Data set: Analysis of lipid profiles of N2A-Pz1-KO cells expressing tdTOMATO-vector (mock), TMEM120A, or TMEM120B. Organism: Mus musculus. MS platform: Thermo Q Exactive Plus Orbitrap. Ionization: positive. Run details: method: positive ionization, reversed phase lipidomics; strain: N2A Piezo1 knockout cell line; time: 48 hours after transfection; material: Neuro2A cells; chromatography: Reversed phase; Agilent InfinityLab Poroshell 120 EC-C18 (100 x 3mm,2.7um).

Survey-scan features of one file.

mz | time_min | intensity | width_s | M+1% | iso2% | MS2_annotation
404.2062 | 6.61 | 1.5e7 | 13 | 25 | 4 | C22H30NO6+
474.2845 | 6.61 | 4.7e6 | 13 | 30 | 5 |
409.1614 | 6.61 | 3.2e6 | 12 | 27 | 3 |
387.1796 | 6.63 | 1.0e7 | 13 | 25 | 3 | C22H27O6+
432.2375 | 6.63 | 3.6e6 | 13 | 27 | 4 | C24H34NO6+
488.3001 | 6.63 | 2.0e6 | 13 | 30 | 5 |
235.0260 | 6.78 | 3.7e6 | 76 | - | - |
235.0623 | 7.01 | 4.1e6 | 86 | - | - |
274.2736 | 7.02 | 4.6e7 | 12 | 17 | 1 |
318.2805 | 7.03 | 3.4e6 | 13 | 19 | - |
230.2475 | 7.16 | 1.3e7 | 13 | 1 | - |
231.2508 | 7.16 | 1.9e6 | 13 | - | - |
228.1955 | 7.23 | 2.2e6 | 14 | 15 | - | C13H26NO2+
288.2892 | 7.34 | 8.9e6 | 42 | - | - |
337.1040 | 7.34 | 3.6e6 | 56 | - | - |
332.1487 | 7.34 | 3.5e6 | 56 | 20 | - | C18H18O5 [M+NH4]+
290.2684 | 7.35 | 7.4e6 | 13 | 18 | 2 |
315.1221 | 7.35 | 2.8e6 | 55 | 19 | - |
432.2375 | 7.37 | 4.4e6 | 12 | 28 | 4 |
415.2109 | 7.37 | 2.7e6 | 13 | 26 | 4 |
502.3157 | 7.37 | 2.0e6 | 12 | 33 | 6 |
304.2993 | 7.42 | 2.5e6 | 13 | 27 | 3 | C21H38N [M]+
387.1925 | 7.69 | 2.4e6 | 12 | 20 | 2 |
249.1821 | 7.76 | 2.0e6 | 31 | - | - |
316.3205 | 7.94 | 3.0e6 | 34 | 22 | 2 | C19H42NO2+
327.0775 | 7.96 | 3.0e6 | 13 | 19 | 2 |
428.8907 | 7.97 | 2.7e6 | 23 | 11 | - |
454.8665 | 7.97 | 2.2e6 | 22 | - | - |
430.8877 | 7.99 | 5.0e6 | 24 | - | - |
447.9141 | 8.06 | 2.4e6 | 23 | 12 | 85 |
452.8695 | 8.07 | 2.7e6 | 23 | 11 | - |
432.8847 | 8.08 | 4.1e6 | 24 | - | - |
332.3305 | 8.11 | 2.0e6 | 13 | 25 | - |
360.1799 | 8.13 | 1.2e7 | 21 | 22 | 2 | C20H26NO5+
365.1353 | 8.13 | 8.7e6 | 21 | 23 | 2 |
388.2111 | 8.13 | 2.8e6 | 21 | 25 | - |
343.1534 | 8.17 | 1.6e7 | 22 | 24 | 2 |
430.2583 | 8.17 | 1.2e7 | 21 | 28 | 4 |
444.2738 | 8.18 | 7.0e6 | 20 | 28 | 4 |
235.1688 | 8.21 | 2.6e6 | 21 | 16 | - |
496.2663 | 8.22 | 2.1e6 | 18 | 23 | 4 |
352.3051 | 8.28 | 2.2e6 | 22 | 20 | - | C18H42NO5+
296.2215 | 8.32 | 2.7e6 | 16 | 17 | - |
291.2524 | 8.36 | 3.7e6 | 18 | 17 | - |
308.2789 | 8.38 | 5.7e6 | 19 | 19 | - | C16H38NO4+
500.3702 | 8.43 | 5.5e6 | 15 | 30 | 4 |
486.3546 | 8.43 | 4.9e6 | 15 | 29 | - |
399.2498 | 8.44 | 1.3e7 | 14 | - | - | C18H39O7P [M+H]+
621.3024 | 8.44 | 3.4e6 | 16 | 31 | 8 |
603.2918 | 8.44 | 2.2e6 | 12 | 37 | 9 |
247.2263 | 8.46 | 3.1e6 | 32 | - | - |
280.1618 | 8.46 | 2.8e6 | 22 | 8 | - |
378.2479 | 8.47 | 1.0e8 | 15 | 21 | 2 | Tributyl citrate, C18H32O7 [M+NH4]+
361.2213 | 8.49 | 1.5e8 | 15 | 20 | 2 | Tributyl citrate, C18H32O7 [M+H]+
448.3261 | 8.49 | 4.8e7 | 18 | 26 | 4 |
383.2031 | 8.49 | 4.4e7 | 17 | 20 | 2 |
462.3417 | 8.49 | 3.1e7 | 17 | 28 | 4 |
743.4174 | 8.49 | 1.3e7 | 13 | 43 | - |
406.2791 | 8.49 | 1.2e7 | 17 | 22 | - | C20H40NO7+
259.1535 | 8.49 | 7.8e6 | 15 | 15 | - | C13H23O5+
400.2532 | 8.49 | 2.7e6 | 14 | 11 | - |
434.3105 | 8.50 | 6.3e6 | 18 | 25 | - |
284.3305 | 8.50 | 5.0e6 | 13 | 23 | 4 | C19H42N+
330.3360 | 8.50 | 2.3e6 | 12 | - | - |
570.2818 | 8.50 | 2.2e6 | 15 | 34 | 5 |
279.1585 | 8.53 | 1.5e7 | 25 | - | - |
468.3077 | 8.57 | 2.9e7 | 12 | 24 | 4 | LPC 14:0, C22H46NO7P [M+H]+
490.2897 | 8.58 | 3.6e6 | 13 | 27 | 4 | LPC 14:0, C22H46NO7P [M+Na]+
279.2313 | 8.67 | 2.2e6 | 19 | 20 | - |
500.2763 | 8.80 | 8.2e6 | 18 | 28 | 5 | LPE 20:5, C25H42NO7P [M+H]+
528.2925 | 8.80 | 2.0e6 | 27 | 26 | 5 |
495.3268 | 8.82 | 1.4e7 | 20 | 17 | 2 |
339.2888 | 8.83 | 2.1e6 | 19 | 21 | - | C21H39O3+
494.3235 | 8.86 | 5.2e7 | 20 | - | - |
516.3055 | 8.86 | 8.1e6 | 18 | 27 | - |
599.3183 | 8.86 | 7.0e6 | 13 | 31 | 6 |
581.3077 | 8.86 | 5.2e6 | 13 | 32 | 6 |
476.2766 | 8.87 | 2.8e6 | 20 | 25 | - | LPE 18:3, C23H42NO7P [M+H]+
452.2765 | 8.90 | 3.0e7 | 15 | 23 | 3 | LPE 16:1, C21H42NO7P [M+H]+
474.2586 | 8.90 | 2.2e6 | 14 | 24 | - |
524.2977 | 8.92 | 9.2e6 | 20 | 28 | 4 |
403.2320 | 8.96 | 5.6e6 | 12 | 23 | 3 |
490.3370 | 8.97 | 2.2e6 | 12 | 29 | 5 |
482.3236 | 8.99 | 7.6e6 | 12 | 25 | 4 |
241.2157 | 8.99 | 2.5e6 | 13 | 18 | - |
400.3415 | 9.00 | 5.7e6 | 13 | 26 | 3 | C23H46NO4+
511.3025 | 9.01 | 3.0e6 | 12 | 27 | 5 |
304.2477 | 9.11 | 1.3e7 | 13 | 17 | 1 | C16H30O4 [M+NH4]+
287.2211 | 9.11 | 5.1e6 | 14 | 17 | - | 2,2,4-Trimethyl-1,3-pentadienol diisobutyrate, C16H30O4 [M+H]+
568.3389 | 9.11 | 4.2e6 | 14 | 32 | 3 | LPC 22:6, C30H50NO7P [M+H]+
520.3392 | 9.12 | 1.5e7 | 16 | 29 | 4 | LPC 18:2, C26H50NO7P [M+H]+
544.3391 | 9.12 | 1.2e7 | 20 | 30 | 5 | LPC 20:4, C28H50NO7P [M+H]+
386.3986 | 9.12 | 2.7e6 | 12 | 26 | 4 |
542.3211 | 9.12 | 2.6e6 | 17 | 30 | - | C26H50NO7P [M+Na]+
566.3210 | 9.12 | 2.2e6 | 13 | 33 | 7 |
508.3391 | 9.21 | 4.2e6 | 13 | 28 | 6 |
342.3725 | 9.21 | 3.4e6 | 12 | 27 | - |
526.2922 | 9.22 | 2.3e7 | 18 | 31 | 5 | LPE 22:6, C27H44NO7P [M+H]+
548.2741 | 9.22 | 2.0e6 | 18 | 27 | - |
502.2921 | 9.23 | 7.4e7 | 18 | 28 | 4 |
